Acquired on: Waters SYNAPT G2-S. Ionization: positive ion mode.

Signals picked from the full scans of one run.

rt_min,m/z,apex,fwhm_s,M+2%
0.38,403.115,9.8e3,10,-
0.38,562.257,6.8e3,8,-
0.38,312.089,6.2e3,13,-
0.38,373.082,6.0e3,13,-
0.38,138.055,5.7e3,9,-
0.38,240.883,5.6e3,14,-
0.38,257.034,5.6e3,10,-
0.38,271.143,4.6e3,9,-
0.38,179.119,4.2e3,7,-
0.38,291.130,3.7e3,10,-
0.38,259.032,3.4e3,8,-
0.38,286.894,2.9e3,9,-
0.38,595.183,2.3e3,5,-
0.38,180.103,2.2e3,4,-
0.38,217.095,2.2e3,12,-
0.38,499.215,2.2e3,12,-
0.38,233.061,1.9e3,8,-
0.38,116.972,1.9e3,12,-
0.38,218.868,1.8e3,15,-
0.38,256.895,1.8e3,16,-
0.38,441.124,1.7e3,15,-
0.38,516.816,1.7e3,9,-
0.38,641.589,1.5e3,10,-
0.40,273.157,3.9e6,10,1
0.40,177.102,3.0e6,10,1
0.40,251.175,1.4e6,10,2
0.40,149.071,2.3e5,10,-
0.40,523.325,1.8e5,8,6
0.40,287.136,1.3e5,10,28
0.40,313.097,9.0e4,13,46
0.40,563.264,8.8e4,8,52
0.40,105.045,8.2e4,9,4
0.40,335.127,7.2e4,10,4
0.40,601.267,2.9e4,8,19
0.40,110.060,2.1e4,9,-
0.40,351.100,1.7e4,9,-
0.40,124.040,1.6e4,10,-
0.40,537.303,1.5e4,8,-
0.40,585.295,1.3e4,7,-
0.40,403.219,1.3e4,10,-
0.40,123.056,8.0e3,10,-
0.40,96.045,7.9e3,10,-
0.40,257.183,6.9e3,10,-
0.40,195.113,6.5e3,10,-
0.40,377.163,6.1e3,12,-
0.40,345.215,4.7e3,9,-
0.40,487.178,4.4e3,14,-
0.40,238.885,4.4e3,14,-
0.40,135.056,4.3e3,9,-
0.40,303.110,4.2e3,13,-
0.40,273.664,4.0e3,14,-
0.40,349.106,3.4e3,9,-
0.40,273.646,3.3e3,7,-
0.40,177.437,3.3e3,8,-
0.40,437.193,3.2e3,9,-
0.40,201.100,3.1e3,9,-
0.40,273.517,2.9e3,7,-
0.40,199.085,2.9e3,9,-
0.40,489.179,2.7e3,12,-
0.40,131.061,2.7e3,9,-
0.40,177.374,2.7e3,6,-
0.40,159.092,2.6e3,5,-
0.40,393.136,2.6e3,5,-
0.40,691.466,2.3e3,10,-
0.40,367.144,2.3e3,5,-
0.40,363.213,2.3e3,7,-
0.40,55.055,2.2e3,4,-
0.40,383.081,2.0e3,7,-
0.40,444.808,1.8e3,30,-
0.41,315.193,2.8e4,13,-
0.41,419.087,6.2e3,13,-
0.41,273.382,4.8e3,6,-
0.41,273.365,4.2e3,9,-
0.41,273.654,3.6e3,8,-
0.41,273.420,3.5e3,6,-
0.41,331.188,3.3e3,13,-
0.41,297.066,3.3e3,9,-
0.41,273.628,3.0e3,5,-
0.41,445.169,2.9e3,16,-
0.41,507.350,2.6e3,5,-
0.41,314.086,2.5e3,7,-
0.41,273.578,2.5e3,9,-
0.41,202.084,2.4e3,6,-
0.41,272.946,2.2e3,5,-
0.41,305.075,1.9e3,8,-
0.41,432.812,1.8e3,29,-
0.41,310.237,1.7e3,6,-
0.43,273.327,4.1e3,5,-
0.43,273.591,3.1e3,7,-
0.43,273.351,2.9e3,10,-
0.43,177.329,2.9e3,4,-
0.43,234.926,2.3e3,10,-
0.43,273.563,2.0e3,6,-
0.45,177.408,3.3e3,5,-
0.45,273.735,3.2e3,8,-
0.45,273.640,2.4e3,4,-
0.45,256.263,1.9e3,13,-
0.45,231.111,1.9e3,57,-
0.45,506.781,1.8e3,12,-
0.47,331.167,2.5e3,12,-
0.47,382.077,2.0e3,12,-
0.47,447.167,1.8e3,7,-
0.47,224.927,1.8e3,18,-
0.48,453.894,1.8e3,23,-
0.48,351.132,1.6e3,7,-
0.48,452.846,1.4e3,9,-
0.52,284.294,2.1e3,35,-
0.54,265.253,1.6e3,21,-
0.54,189.001,1.5e3,22,-
0.55,500.837,2.2e3,8,-
0.57,454.847,2.3e3,7,-
0.57,568.787,2.0e3,7,-
0.57,362.870,1.6e3,8,-
0.57,257.150,1.5e3,13,-
0.59,675.260,2.9e3,32,-
0.59,162.971,1.4e3,19,-
0.59,261.021,1.4e3,8,-
0.60,393.306,3.7e3,28,-
0.60,278.914,2.0e3,19,-
0.60,352.875,1.9e3,11,-
0.60,430.873,1.9e3,75,-
0.60,226.895,1.6e3,17,-
0.60,336.912,1.4e3,4,-
0.60,297.876,1.3e3,8,-
0.60,205.068,1.2e3,14,-
0.62,415.180,2.0e3,41,-
0.62,427.246,1.4e3,12,-
0.62,620.801,1.4e3,12,-
0.62,277.214,1.3e3,18,-
0.64,659.286,2.5e3,36,-
0.64,234.949,2.0e3,27,-
0.64,328.899,1.6e3,5,-
0.64,328.887,1.6e3,7,-
0.64,157.018,1.5e3,13,-
0.64,419.176,1.4e3,8,-
0.67,250.178,2.0e3,38,-
0.67,193.122,1.9e3,59,-
0.67,183.027,1.7e3,61,-
0.67,172.153,1.7e3,16,-
0.67,220.875,1.5e3,14,-
0.67,445.795,1.4e3,10,-
0.67,234.961,1.3e3,12,-
0.67,217.983,1.3e3,10,-
0.69,283.908,1.6e3,50,-
0.69,290.904,1.4e3,19,-
0.69,150.964,1.4e3,6,-
0.69,240.232,1.3e3,8,-
0.71,622.840,1.8e3,18,-
0.71,339.220,1.5e3,22,-
0.71,151.001,1.5e3,29,-
0.71,134.997,1.5e3,15,-
0.71,223.064,1.5e3,24,-
0.72,266.884,2.0e3,20,-
0.72,311.188,2.0e3,24,-
0.72,221.163,1.6e3,20,-
0.72,551.633,1.2e3,9,-
0.74,432.853,2.0e3,13,-
0.74,555.369,1.6e3,19,-
0.74,195.088,1.5e3,13,-
0.76,327.223,1.8e3,22,-
0.76,299.273,1.7e3,8,-
0.76,308.871,1.7e3,26,-
0.76,440.868,1.5e3,9,-
0.76,173.007,1.5e3,10,-
0.76,210.935,1.4e3,4,-
0.76,285.173,1.3e3,10,-
0.76,178.131,1.2e3,8,-
0.78,500.838,2.0e3,34,-
0.78,139.050,1.7e3,7,-
0.78,292.901,1.7e3,18,-
0.78,305.109,1.5e3,7,-
0.78,272.914,1.5e3,9,-
0.79,521.341,2.8e3,47,-
0.79,258.897,2.0e3,65,-
0.79,444.836,2.0e3,68,-
0.79,252.908,1.9e3,44,-
0.79,196.920,1.6e3,28,-
0.79,470.332,1.5e3,17,-
0.79,343.131,1.4e3,9,-
0.83,604.793,2.0e3,32,-
0.83,421.339,1.8e3,13,-
0.83,337.182,1.7e3,7,-
0.83,589.480,1.4e3,21,-
0.85,449.372,2.2e3,26,-
0.85,568.786,1.8e3,18,-
0.85,506.813,1.7e3,18,-
0.85,309.151,1.5e3,10,-
0.85,361.327,1.4e3,37,-
0.85,100.992,1.2e3,9,-
0.86,299.190,2.0e3,41,-
0.86,388.900,1.6e3,15,-
0.86,246.905,1.4e3,8,-
0.86,199.942,1.2e3,7,-
0.88,203.143,1.4e3,38,-
0.88,516.416,1.4e3,22,-
0.90,328.894,3.4e3,14,-
0.90,438.867,2.1e3,81,-
0.90,413.229,1.8e3,28,-
0.90,250.965,1.7e3,60,-
0.90,352.876,1.7e3,11,-
